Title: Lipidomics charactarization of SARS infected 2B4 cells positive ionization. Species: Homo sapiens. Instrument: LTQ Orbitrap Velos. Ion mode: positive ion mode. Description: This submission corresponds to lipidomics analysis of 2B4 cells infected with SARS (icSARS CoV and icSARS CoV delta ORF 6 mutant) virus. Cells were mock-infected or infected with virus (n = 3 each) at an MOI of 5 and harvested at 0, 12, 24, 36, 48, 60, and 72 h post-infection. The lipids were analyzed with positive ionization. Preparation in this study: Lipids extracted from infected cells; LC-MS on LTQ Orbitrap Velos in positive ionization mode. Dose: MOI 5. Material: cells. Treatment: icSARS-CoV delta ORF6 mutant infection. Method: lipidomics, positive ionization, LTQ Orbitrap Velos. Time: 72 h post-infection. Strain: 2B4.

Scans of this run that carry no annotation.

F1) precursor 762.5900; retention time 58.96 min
mz=183.990 | RelativeIntensity=100;
mz=184.972 | RelativeIntensity=22;
mz=185.986 | RelativeIntensity=9;
mz=577.515 | RelativeIntensity=24;
mz=621.568 | RelativeIntensity=5

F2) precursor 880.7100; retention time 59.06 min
mz=184.006 | RelativeIntensity=100;
mz=185.026 | RelativeIntensity=5;
mz=579.623 | RelativeIntensity=5;
mz=592.501 | RelativeIntensity=4;
mz=607.615 | RelativeIntensity=2;
mz=739.656 | RelativeIntensity=14;
mz=749.692 | RelativeIntensity=2;
mz=793.583 | RelativeIntensity=2;
mz=798.753 | RelativeIntensity=2;
mz=862.603 | RelativeIntensity=3;
mz=863.547 | RelativeIntensity=3;
mz=880.718 | RelativeIntensity=12

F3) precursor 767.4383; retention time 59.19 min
mz=183.995 | RelativeIntensity=24;
mz=185.056 | RelativeIntensity=2;
mz=264.223 | RelativeIntensity=2;
mz=340.008 | RelativeIntensity=14;
mz=375.341 | RelativeIntensity=32;
mz=393.353 | RelativeIntensity=100;
mz=586.699 | RelativeIntensity=3;
mz=587.550 | RelativeIntensity=3;
mz=625.552 | RelativeIntensity=5;
mz=626.523 | RelativeIntensity=51;
mz=627.514 | RelativeIntensity=2;
mz=642.671 | RelativeIntensity=3;
mz=643.652 | RelativeIntensity=2;
mz=707.495 | RelativeIntensity=11;
mz=708.495 | RelativeIntensity=10;
mz=749.713 | RelativeIntensity=9;
mz=750.397 | RelativeIntensity=32

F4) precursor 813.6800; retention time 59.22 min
mz=183.991 | RelativeIntensity=86;
mz=339.238 | RelativeIntensity=12;
mz=340.250 | RelativeIntensity=10;
mz=390.236 | RelativeIntensity=9;
mz=391.248 | RelativeIntensity=7;
mz=419.284 | RelativeIntensity=2;
mz=423.370 | RelativeIntensity=2;
mz=424.428 | RelativeIntensity=4;
mz=446.296 | RelativeIntensity=4;
mz=447.314 | RelativeIntensity=5;
mz=474.365 | RelativeIntensity=76;
mz=475.373 | RelativeIntensity=100;
mz=627.535 | RelativeIntensity=4;
mz=628.534 | RelativeIntensity=43;
mz=633.655 | RelativeIntensity=3;
mz=650.747 | RelativeIntensity=3;
mz=651.715 | RelativeIntensity=6;
mz=672.732 | RelativeIntensity=6;
mz=726.450 | RelativeIntensity=2;
mz=754.540 | RelativeIntensity=5;
mz=755.522 | RelativeIntensity=4;
mz=795.636 | RelativeIntensity=48

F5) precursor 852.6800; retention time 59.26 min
mz=184.011 | RelativeIntensity=22;
mz=579.530 | RelativeIntensity=3;
mz=653.560 | RelativeIntensity=5;
mz=711.638 | RelativeIntensity=100;
mz=792.615 | RelativeIntensity=5;
mz=793.587 | RelativeIntensity=7;
mz=794.583 | RelativeIntensity=6

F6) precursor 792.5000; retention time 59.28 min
mz=183.981 | RelativeIntensity=77;
mz=185.020 | RelativeIntensity=4;
mz=264.194 | RelativeIntensity=5;
mz=321.943 | RelativeIntensity=19;
mz=322.976 | RelativeIntensity=5;
mz=417.413 | RelativeIntensity=15;
mz=418.433 | RelativeIntensity=51;
mz=435.414 | RelativeIntensity=30;
mz=436.419 | RelativeIntensity=100;
mz=437.042 | RelativeIntensity=3;
mz=521.427 | RelativeIntensity=4;
mz=605.569 | RelativeIntensity=9;
mz=606.550 | RelativeIntensity=12;
mz=607.559 | RelativeIntensity=65;
mz=612.590 | RelativeIntensity=9;
mz=645.665 | RelativeIntensity=3;
mz=650.738 | RelativeIntensity=4;
mz=651.536 | RelativeIntensity=96;
mz=668.615 | RelativeIntensity=4;
mz=733.538 | RelativeIntensity=12;
mz=774.412 | RelativeIntensity=9;
mz=775.457 | RelativeIntensity=31

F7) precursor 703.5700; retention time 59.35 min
mz=184.020 | RelativeIntensity=100;
mz=339.345 | RelativeIntensity=3;
mz=340.268 | RelativeIntensity=3;
mz=364.248 | RelativeIntensity=13;
mz=365.239 | RelativeIntensity=12;
mz=685.598 | RelativeIntensity=22

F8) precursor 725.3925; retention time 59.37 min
mz=267.331 | RelativeIntensity=2;
mz=333.309 | RelativeIntensity=26;
mz=339.977 | RelativeIntensity=21;
mz=351.326 | RelativeIntensity=94;
mz=361.252 | RelativeIntensity=28;
mz=362.251 | RelativeIntensity=30;
mz=364.236 | RelativeIntensity=100;
mz=365.237 | RelativeIntensity=86;
mz=542.606 | RelativeIntensity=5;
mz=584.661 | RelativeIntensity=2;
mz=601.589 | RelativeIntensity=9;
mz=627.541 | RelativeIntensity=11;
mz=666.463 | RelativeIntensity=92;
mz=669.495 | RelativeIntensity=8;
mz=682.511 | RelativeIntensity=10;
mz=707.511 | RelativeIntensity=39;
mz=708.346 | RelativeIntensity=54;
mz=716.961 | RelativeIntensity=3

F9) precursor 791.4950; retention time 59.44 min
mz=184.002 | RelativeIntensity=26;
mz=184.973 | RelativeIntensity=5;
mz=321.898 | RelativeIntensity=15;
mz=417.405 | RelativeIntensity=41;
mz=435.405 | RelativeIntensity=89;
mz=605.571 | RelativeIntensity=9;
mz=606.579 | RelativeIntensity=100;
mz=650.539 | RelativeIntensity=11;
mz=731.578 | RelativeIntensity=3;
mz=773.357 | RelativeIntensity=3;
mz=774.391 | RelativeIntensity=21

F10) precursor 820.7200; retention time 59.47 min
mz=184.017 | RelativeIntensity=100;
mz=184.997 | RelativeIntensity=26;
mz=186.016 | RelativeIntensity=17;
mz=292.248 | RelativeIntensity=3;
mz=549.494 | RelativeIntensity=9;
mz=635.664 | RelativeIntensity=4;
mz=640.718 | RelativeIntensity=5;
mz=679.594 | RelativeIntensity=5;
mz=761.630 | RelativeIntensity=5;
mz=802.740 | RelativeIntensity=12;
mz=803.596 | RelativeIntensity=2

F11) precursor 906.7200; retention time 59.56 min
mz=184.035 | RelativeIntensity=100;
mz=184.887 | RelativeIntensity=2;
mz=287.060 | RelativeIntensity=4;
mz=591.547 | RelativeIntensity=3;
mz=592.546 | RelativeIntensity=9;
mz=605.737 | RelativeIntensity=7;
mz=607.580 | RelativeIntensity=5;
mz=619.871 | RelativeIntensity=2;
mz=646.648 | RelativeIntensity=9;
mz=647.560 | RelativeIntensity=2;
mz=723.800 | RelativeIntensity=8;
mz=765.758 | RelativeIntensity=7;
mz=770.634 | RelativeIntensity=14;
mz=775.744 | RelativeIntensity=3;
mz=819.667 | RelativeIntensity=2;
mz=821.512 | RelativeIntensity=4;
mz=824.670 | RelativeIntensity=2;
mz=847.661 | RelativeIntensity=8;
mz=870.902 | RelativeIntensity=2;
mz=888.699 | RelativeIntensity=4;
mz=889.831 | RelativeIntensity=6

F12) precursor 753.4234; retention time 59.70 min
mz=339.950 | RelativeIntensity=18;
mz=361.311 | RelativeIntensity=48;
mz=362.239 | RelativeIntensity=14;
mz=364.214 | RelativeIntensity=7;
mz=365.289 | RelativeIntensity=7;
mz=379.341 | RelativeIntensity=100;
mz=389.318 | RelativeIntensity=2;
mz=390.313 | RelativeIntensity=5;
mz=391.409 | RelativeIntensity=2;
mz=392.261 | RelativeIntensity=53;
mz=393.280 | RelativeIntensity=40;
mz=612.526 | RelativeIntensity=13;
mz=629.577 | RelativeIntensity=3;
mz=697.640 | RelativeIntensity=4;
mz=709.492 | RelativeIntensity=4;
mz=710.515 | RelativeIntensity=6;
mz=734.642 | RelativeIntensity=3;
mz=735.695 | RelativeIntensity=26;
mz=736.410 | RelativeIntensity=33
